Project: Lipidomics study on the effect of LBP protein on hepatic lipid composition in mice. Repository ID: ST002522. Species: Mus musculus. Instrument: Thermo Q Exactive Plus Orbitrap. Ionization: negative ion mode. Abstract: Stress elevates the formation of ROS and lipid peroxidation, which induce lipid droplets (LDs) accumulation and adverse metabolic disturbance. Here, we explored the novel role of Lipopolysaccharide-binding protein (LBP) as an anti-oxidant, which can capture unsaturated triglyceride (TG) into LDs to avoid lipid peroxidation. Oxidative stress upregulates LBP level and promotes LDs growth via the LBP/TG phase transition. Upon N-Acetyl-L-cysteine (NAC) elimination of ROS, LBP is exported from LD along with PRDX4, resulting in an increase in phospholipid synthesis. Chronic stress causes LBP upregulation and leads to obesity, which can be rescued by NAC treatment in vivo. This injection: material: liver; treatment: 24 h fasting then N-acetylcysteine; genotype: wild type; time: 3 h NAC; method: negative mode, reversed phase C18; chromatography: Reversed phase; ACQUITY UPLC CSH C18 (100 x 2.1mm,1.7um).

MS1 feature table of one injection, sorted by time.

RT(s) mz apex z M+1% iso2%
359 454.2029 4.9e5 1 30 6
359 407.2106 2.7e5 1 22 -
359 425.2000 2.2e5 - - -
359 487.1600 1.9e5 - - -
359 1000.6164 1.4e5 1 67 -
359 995.5272 1.3e5 1 46 60
359 481.1614 1.3e5 - - -
359 1029.5937 1.2e5 1 65 -
360 1075.5832 3.1e5 1 69 37
360 885.4911 2.5e5 1 53 -
360 953.4828 9.8e4 1 71 -
360 1021.4653 8.5e4 - - -
360 301.2250 8.4e4 - - -
360 677.4352 7.5e4 - - -
360 204.3758 6.0e4 - - -
360 374.9066 5.1e4 - - -
361 579.3904 8.9e4 1 45 -
361 485.2577 8.6e4 - - -
361 779.6583 7.6e4 - - -
361 483.3500 6.6e4 - - -
361 485.3301 5.6e4 - - -
363 870.5295 6.6e4 - - -
364 459.3269 1.6e5 1 41 -
364 522.3223 6.9e4 1 36 -
366 604.4626 4.2e5 1 36 9
366 619.3104 4.1e5 1 47 14
366 573.3205 1.2e5 1 34 -
366 1122.3784 1.1e5 - - -
370 764.5511 4.2e5 1 52 14
371 929.5203 1.3e5 1 63 19
371 607.4223 1.3e5 1 35 -
371 597.3936 7.9e4 1 30 31
371 865.5037 7.6e4 - - -
371 743.4871 7.2e4 1 57 -
373 776.4997 7.9e4 1 39 -
374 435.2208 8.0e4 - - -
375 1128.3724 5.3e4 1 38 35
377 619.4220 8.2e4 1 43 -
377 861.4898 7.0e4 1 56 -
377 609.3943 5.4e4 1 32 -
378 867.5185 3.7e5 1 58 18
380 549.2198 1.5e5 1 43 18
380 843.5183 1.3e5 1 51 -
380 723.4995 7.5e4 1 67 -
381 762.5080 1.9e5 1 47 -
381 819.5186 1.8e5 - - -
381 866.5556 1.3e5 1 44 -
381 426.1719 7.0e4 - - -
382 574.4518 2.4e5 1 38 -
382 1124.3764 1.1e5 - - -
382 355.1581 1.1e5 - - -
382 520.3771 7.6e4 1 33 -
382 842.5555 7.6e4 - - -
384 493.3721 7.4e5 1 34 4
384 459.3269 5.5e5 1 35 6
384 505.3325 1.8e5 1 37 -
384 767.4875 1.1e5 1 52 -
384 1126.3741 1.0e5 1 41 -
384 397.2051 6.5e4 1 37 -
384 495.3035 6.2e4 - - -
385 746.4985 6.5e4 1 35 -
387 837.4900 1.5e5 1 48 15
388 905.5201 2.8e5 1 53 18
388 841.5038 5.6e4 1 53 -
389 846.5296 8.4e5 1 52 16
389 896.5454 3.2e5 1 58 22
389 617.4211 2.8e5 1 39 -
389 685.4083 1.8e5 1 43 -
389 914.5175 6.5e4 1 70 -
391 731.3984 3.9e5 1 44 16
391 549.2199 3.2e5 1 39 20
391 757.4139 2.6e5 1 63 23
391 643.4375 2.2e5 1 41 -
391 607.3926 2.0e5 1 37 36
391 634.4116 1.6e5 1 47 -
391 711.4244 1.6e5 1 42 -
391 633.4079 1.6e5 - - -
391 854.4984 1.1e5 - - -
391 571.4156 8.5e4 - - -
391 660.4277 7.6e4 - - -
391 901.5460 6.6e4 1 51 28
391 522.3928 6.3e4 - - -
391 597.4315 5.6e4 - - -
391 719.4549 5.1e4 - - -
392 618.4779 8.2e5 1 36 6
392 574.4516 2.2e5 - - -
392 778.5034 1.2e5 1 51 -
392 880.5140 6.0e4 - - -
392 788.5238 5.9e4 1 45 -
394 843.5184 1.7e5 1 59 -
396 397.2050 3.2e5 1 29 -
396 442.2029 1.9e5 1 34 -
396 426.2080 8.8e4 1 35 -
399 869.5344 2.5e5 1 60 17
399 745.4703 1.1e5 1 44 -
399 894.5878 6.7e4 1 67 18
399 859.4471 6.5e4 1 70 -
399 423.2210 5.1e4 - - -
401 621.4378 4.4e5 1 39 12
401 611.4091 2.2e5 1 37 35
402 940.5331 1.8e5 1 58 -
402 949.5080 1.1e5 1 45 -
402 1008.5205 1.0e5 1 51 -
402 885.4906 7.2e4 1 65 -
402 215.0215 5.1e4 - - -
404 830.4985 2.1e5 - - -
404 855.5032 1.9e5 1 46 -
404 804.5188 8.1e4 1 57 -
405 796.5149 1.3e5 - - -
405 783.4292 5.2e4 - - -
406 758.4767 2.3e5 1 54 15
406 907.5351 1.2e5 1 52 17
406 717.4709 6.1e4 1 41 -
408 822.5297 5.2e5 1 48 -
408 831.5023 3.0e5 1 40 12
408 808.4932 2.4e5 1 60 23
408 667.4797 5.8e4 1 45 -
410 772.5140 2.0e5 1 53 12
410 424.1560 8.1e4 1 34 -
410 408.1609 6.0e4 - - -
410 804.5759 5.5e4 - - -
412 842.5559 1.3e5 1 51 26
412 887.5019 9.2e4 1 49 -
412 926.5163 6.0e4 - - -
415 845.5343 2.4e5 - - -
415 866.5556 1.5e5 1 49 -
416 652.4567 2.9e5 1 35 9
416 1370.7798 1.4e5 1 78 28
416 870.5861 5.8e4 1 68 -
416 761.5456 5.6e4 - - -
416 807.5387 5.5e4 - - -
417 990.5490 5.7e5 1 62 20
417 507.3875 3.6e5 1 35 -
417 743.4874 3.0e5 1 58 -
417 1058.5368 2.5e5 1 55 22
417 1126.5231 1.0e5 1 64 -
417 912.5340 8.8e4 1 50 54
417 230.6403 8.5e4 - - -
417 693.4945 5.9e4 1 53 -
417 383.3168 5.6e4 - - -
417 230.8913 5.5e4 - - -
417 980.5197 5.3e4 1 67 -
419 793.5032 5.1e5 1 59 -
419 934.5038 5.1e4 1 43 -
420 860.5453 2.2e5 1 56 36
420 907.5356 2.1e5 1 44 19
420 852.4801 1.9e5 1 60 -
420 866.5160 1.2e5 1 54 -
420 901.5446 9.8e4 1 50 -
420 920.4687 7.9e4 1 46 -
420 1052.5149 6.5e4 1 54 -
420 871.5491 5.4e4 - - -
421 446.3766 6.4e5 1 32 -
421 898.5610 3.4e5 1 55 -
421 916.5331 1.8e5 1 55 19
421 984.5207 8.4e4 - - -
423 355.3217 1.8e5 1 25 -
423 810.5528 1.1e5 1 42 -
423 869.5252 6.2e4 1 60 -
423 892.5718 5.3e4 1 61 -
424 381.3374 1.1e5 1 21 -
424 1167.7007 6.7e4 1 62 -
424 301.2203 5.2e4 - - -
426 821.5343 3.8e5 - - -
426 816.5407 3.5e5 1 47 14
426 1151.7059 1.5e5 1 72 -
426 734.4772 9.8e4 - - -
426 834.5301 7.7e4 1 50 -
426 410.1767 5.9e4 - - -
427 958.5046 1.3e5 1 49 -
427 1026.4930 6.1e4 - - -
427 863.5038 5.5e4 1 40 -
428 588.4673 4.8e5 1 43 -
428 719.5351 4.1e5 1 43 12
428 890.5171 3.3e5 1 48 -
428 745.5028 2.6e5 - - -
430 837.4886 3.7e5 1 43 -
430 1017.4959 8.4e4 1 49 -
431 949.5079 2.2e5 1 53 -
431 905.4773 1.4e5 1 47 -
431 973.4668 9.1e4 1 46 -
431 564.4043 5.3e4 - - -
431 856.5524 5.1e4 - - -
433 892.5320 3.2e5 1 63 -
433 778.5144 2.7e5 1 39 36
433 960.5203 1.5e5 - - -
433 782.5348 8.3e4 - - -
433 764.5234 7.0e4 1 50 -
433 206.1364 5.7e4 - - -
433 831.4590 5.1e4 1 49 -
434 902.4972 3.3e5 1 58 -
434 722.4987 1.4e5 1 52 -
434 970.4827 1.1e5 - - -
434 1028.5126 7.6e4 1 54 -
434 201.0763 5.3e4 - - -
435 1253.7726 2.0e5 1 74 -
435 806.5349 1.6e5 - - -
435 224.6402 1.3e5 - - -
435 888.5327 8.8e4 1 56 -
435 1703.1089 7.9e4 - - -
